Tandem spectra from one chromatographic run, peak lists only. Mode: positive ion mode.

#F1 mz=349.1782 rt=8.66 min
{"x": [349.1812, 347.2087, 302.8158, 333.2992, 301.7971, 162.9002], "relInt": [100, 10, 8, 8, 2, 2]}

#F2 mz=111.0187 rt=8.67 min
{"x": [99.5106, 98.9644], "relInt": [100, 70]}

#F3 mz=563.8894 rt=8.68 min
{"x": [227.1996, 310.3095, 228.2037, 282.2784, 563.8954, 283.2802, 311.3180, 327.3429, 301.1974, 299.3153, 309.3242], "relInt": [100, 18, 17, 16, 13, 5, 4, 3, 2, 2, 2]}

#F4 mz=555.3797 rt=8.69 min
{"x": [227.2012, 228.2055, 535.5262, 228.9124, 272.2276, 553.4395, 95.0112, 217.0488, 526.4114, 191.8858, 271.2028, 372.2182, 165.1646, 553.3854, 459.0413, 488.0419, 286.9845, 90.9846, 229.2095, 406.2861, 536.5256, 359.2759, 540.4393, 494.7300, 410.3020, 309.1839, 216.9224, 190.8899, 384.7451, 552.5065, 299.3078, 539.2301, 516.9507, 342.7729], "relInt": [100, 13, 10, 9, 9, 9, 9, 7, 7, 7, 7, 6, 6, 5, 5, 5, 5, 5, 5, 5, 5, 5, 5, 4, 4, 4, 4, 4, 3, 3, 3, 2, 2, 2]}

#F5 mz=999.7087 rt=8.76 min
{"x": [227.1998, 228.2080, 999.7065, 359.2708, 360.2843, 509.3801, 995.6452, 668.5048, 730.0124, 946.9170, 371.2298, 309.1916, 970.2932, 305.1569, 977.6691, 553.3849, 232.9875, 996.6536, 333.2645, 404.3155, 641.4520, 762.5043, 289.2461, 828.6656, 500.3319, 997.0925, 227.0443, 560.2450], "relInt": [100, 17, 10, 8, 6, 5, 4, 4, 3, 3, 3, 3, 3, 3, 3, 3, 3, 3, 3, 3, 3, 3, 2, 2, 2, 2, 2, 2]}

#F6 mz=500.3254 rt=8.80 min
{"x": [500.3289, 284.8151, 389.8042, 476.4012, 300.2547, 452.7277, 456.9808, 490.3519, 162.9062, 497.3805, 183.1808, 158.9597, 480.8474, 227.2004, 286.8028, 307.1296, 178.0202, 497.5665, 477.9927, 480.2853, 340.9355], "relInt": [100, 52, 39, 35, 34, 33, 30, 30, 29, 29, 27, 26, 24, 22, 21, 21, 21, 19, 13, 11, 8]}

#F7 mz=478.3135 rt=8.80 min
{"x": [478.3186, 365.1699, 228.1996, 421.2367, 353.1872, 439.2409, 253.0384, 393.2956, 456.3621, 474.9166, 240.0793, 236.1603, 310.1097, 241.1082, 101.0676, 338.2403], "relInt": [100, 49, 41, 30, 24, 19, 17, 16, 15, 15, 14, 13, 13, 13, 12, 11]}

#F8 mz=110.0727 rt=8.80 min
{"x": [95.0681], "relInt": [100]}

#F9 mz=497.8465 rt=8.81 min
{"x": [299.0559, 174.0304, 208.9089, 455.9063, 183.1723, 381.2069, 477.3039, 421.2591, 227.1949, 227.2179, 358.8891, 341.9565, 383.1653, 478.2954, 285.7829, 488.1912], "relInt": [100, 90, 53, 52, 51, 50, 46, 42, 39, 38, 36, 35, 33, 26, 19, 12]}

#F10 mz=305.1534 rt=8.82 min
{"x": [305.1562, 281.9001, 138.9063, 211.8987, 212.8692], "relInt": [100, 15, 3, 3, 1]}

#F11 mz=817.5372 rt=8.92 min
{"x": [817.5419, 757.5438, 732.4911, 321.2238, 282.8199, 255.2305, 311.2910, 249.1519, 814.4088, 255.1132, 113.0551, 447.3126, 291.2103, 813.8640, 621.3911, 508.3160, 691.8094, 770.0012, 559.5002, 719.4610, 621.4294, 381.8106, 679.4664, 266.1410, 660.6133, 284.8125, 758.5322, 748.4255, 721.4660, 471.3314, 551.2742, 729.0059, 666.6069, 539.3208, 781.5103, 559.4116], "relInt": [100, 10, 5, 4, 4, 4, 4, 4, 4, 3, 3, 3, 3, 3, 3, 3, 3, 3, 3, 2, 2, 2, 2, 2, 2, 2, 2, 2, 2, 2, 2, 2, 2, 2, 2, 2]}

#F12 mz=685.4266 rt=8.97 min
{"x": [685.4345, 473.3414, 683.5049, 515.3453, 458.7498, 355.1427, 415.7723, 680.6618, 518.6907, 227.2046, 477.0272, 257.0802, 331.9340, 558.6752, 323.1530, 232.9783, 300.2799, 339.1572, 664.4671, 223.0561, 369.2613, 312.9241, 213.1854, 184.8871, 265.2502, 175.1271, 506.3328, 515.7034, 371.2142, 349.2848, 553.4208, 546.6486, 601.4540, 107.9636, 682.5312, 683.5510], "relInt": [100, 20, 10, 8, 7, 7, 6, 6, 5, 5, 5, 5, 5, 5, 5, 4, 4, 4, 4, 4, 4, 4, 4, 4, 4, 4, 3, 3, 3, 3, 3, 3, 3, 3, 3, 3]}

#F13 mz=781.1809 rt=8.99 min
{"x": [781.1893, 373.1005, 372.0957, 357.0658, 713.5197, 175.1403, 301.0603, 356.0650, 299.0584, 215.1449, 285.0161, 266.9937, 362.0261, 315.0858, 303.0547, 443.1949, 549.3491, 223.0662, 227.1939, 263.1388, 523.4934, 160.1364, 454.7232, 522.1177, 725.4778, 495.4346, 117.0902, 359.0309, 449.0813, 430.0948, 299.1779, 342.0135, 209.0148, 225.0423, 661.4506, 116.0775], "relInt": [100, 18, 18, 14, 8, 7, 7, 7, 6, 6, 5, 5, 5, 5, 5, 5, 5, 5, 5, 5, 4, 4, 4, 4, 4, 4, 4, 4, 4, 4, 4, 4, 4, 4, 4, 4]}

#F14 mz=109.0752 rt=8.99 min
{"x": [109.0779, 100.5146, 107.3283], "relInt": [100, 34, 7]}

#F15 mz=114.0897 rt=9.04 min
{"x": [114.0878, 113.0368, 114.5721], "relInt": [100, 31, 5]}

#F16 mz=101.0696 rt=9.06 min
{"x": [101.0713, 101.0490, 100.1112], "relInt": [100, 10, 10]}

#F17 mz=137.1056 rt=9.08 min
{"x": [96.0569, 137.1043], "relInt": [100, 71]}

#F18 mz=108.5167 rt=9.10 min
{"x": [108.0914, 108.5053], "relInt": [100, 86]}

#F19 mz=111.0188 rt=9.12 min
{"x": [100.0145, 92.9621], "relInt": [100, 32]}

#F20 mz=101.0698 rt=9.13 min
{"x": [101.0684, 100.0947, 101.0449, 100.0747], "relInt": [100, 21, 17, 16]}

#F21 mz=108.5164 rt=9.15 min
{"x": [108.5167, 106.0131], "relInt": [100, 69]}

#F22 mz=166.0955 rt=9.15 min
{"x": [166.0953, 124.0872, 84.0829, 136.9598, 125.0746, 124.0714], "relInt": [100, 28, 18, 15, 12, 10]}

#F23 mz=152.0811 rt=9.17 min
{"x": [136.0817, 107.0591, 133.9757, 134.9601], "relInt": [100, 74, 67, 50]}

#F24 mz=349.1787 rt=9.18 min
{"x": [349.1832, 312.2198, 186.8887, 260.3284, 299.9792], "relInt": [100, 7, 3, 3, 1]}

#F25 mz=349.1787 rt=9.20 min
{"x": [349.1800, 162.0492, 163.9010, 347.1693, 101.0588, 280.1230], "relInt": [100, 9, 8, 6, 4, 2]}

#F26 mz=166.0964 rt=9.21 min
{"x": [149.0779, 120.1025], "relInt": [100, 79]}

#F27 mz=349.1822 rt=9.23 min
{"x": [349.1818, 197.1880, 347.1707, 333.3011, 190.8997, 92.0215, 252.0410], "relInt": [100, 10, 9, 9, 6, 6, 6]}

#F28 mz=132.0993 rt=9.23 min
{"x": [132.1006, 110.0150, 114.9613, 115.9815, 90.0530, 86.0939, 115.0932], "relInt": [100, 27, 25, 24, 22, 21, 21]}

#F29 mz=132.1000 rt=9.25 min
{"x": [132.0971, 108.5195, 100.5090, 109.5147, 99.5176, 117.9644, 86.0924, 86.4568, 112.7219, 86.5353, 112.3306], "relInt": [100, 69, 35, 32, 31, 28, 26, 11, 9, 8, 6]}

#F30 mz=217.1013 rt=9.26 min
{"x": [217.1037, 80.9452, 90.9745, 169.9504, 200.0676], "relInt": [100, 7, 5, 5, 4]}

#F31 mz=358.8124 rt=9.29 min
{"x": [190.9007, 149.0805, 357.1931, 323.9838, 163.0750, 80.9484, 191.9086, 313.1959, 188.9048, 335.0932, 192.0148, 190.9697], "relInt": [100, 22, 21, 20, 18, 17, 17, 17, 16, 15, 13, 4]}

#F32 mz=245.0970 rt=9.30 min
{"x": [245.0996, 124.0877, 188.1156, 187.1221, 228.1145, 203.0919, 227.8663], "relInt": [100, 58, 26, 21, 20, 17, 17]}

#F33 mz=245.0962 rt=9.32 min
{"x": [245.0962, 183.0888, 80.9487], "relInt": [100, 17, 16]}

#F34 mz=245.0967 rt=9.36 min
{"x": [245.0977, 80.9462, 243.2756], "relInt": [100, 6, 3]}

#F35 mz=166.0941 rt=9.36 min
{"x": [124.0870, 104.9929, 122.0845], "relInt": [100, 60, 57]}

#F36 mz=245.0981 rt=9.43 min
{"x": [245.0995, 227.1264, 203.9702, 231.0263, 205.0238, 226.1734], "relInt": [100, 16, 14, 5, 5, 4]}

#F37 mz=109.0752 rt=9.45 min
{"x": [109.0760, 99.5111, 99.9929], "relInt": [100, 15, 3]}

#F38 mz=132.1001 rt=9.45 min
{"x": [132.1016, 111.0202, 98.9560, 114.9548, 86.1007], "relInt": [100, 19, 17, 13, 8]}

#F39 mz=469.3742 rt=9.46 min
{"x": [469.3750, 287.1714, 265.2444, 298.8613, 325.1689, 299.2262, 331.9841, 219.0875, 362.1845, 133.9771, 382.9481, 305.2470, 300.8852, 230.0010, 135.0523, 390.7823, 141.8262, 208.9029, 352.0435], "relInt": [100, 23, 17, 15, 14, 13, 12, 11, 11, 10, 10, 9, 9, 8, 7, 6, 3, 3, 2]}

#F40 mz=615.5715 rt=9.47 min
{"x": [615.5782, 383.3284, 445.1812, 378.2729, 398.8232, 307.1823, 251.2009, 413.0045, 613.3417, 342.7712, 277.1350, 563.3536, 547.7479, 463.7141, 458.9610, 529.8435, 583.6826, 380.8193, 611.2611, 600.7762, 269.2410, 365.2302, 145.0583], "relInt": [100, 14, 11, 11, 11, 11, 10, 10, 9, 9, 9, 8, 8, 8, 7, 7, 7, 7, 6, 5, 5, 5, 2]}

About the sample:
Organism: Homo sapiens
Instrument: maXis
Study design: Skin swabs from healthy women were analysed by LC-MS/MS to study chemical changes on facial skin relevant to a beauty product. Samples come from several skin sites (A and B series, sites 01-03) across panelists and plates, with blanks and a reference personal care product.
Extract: ethanol-water 1:1
Material: facial skin swab
Clinical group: healthy
Method: C18 reverse phase, ESI positive, maXis
Title: Shiseido skin samples
Repository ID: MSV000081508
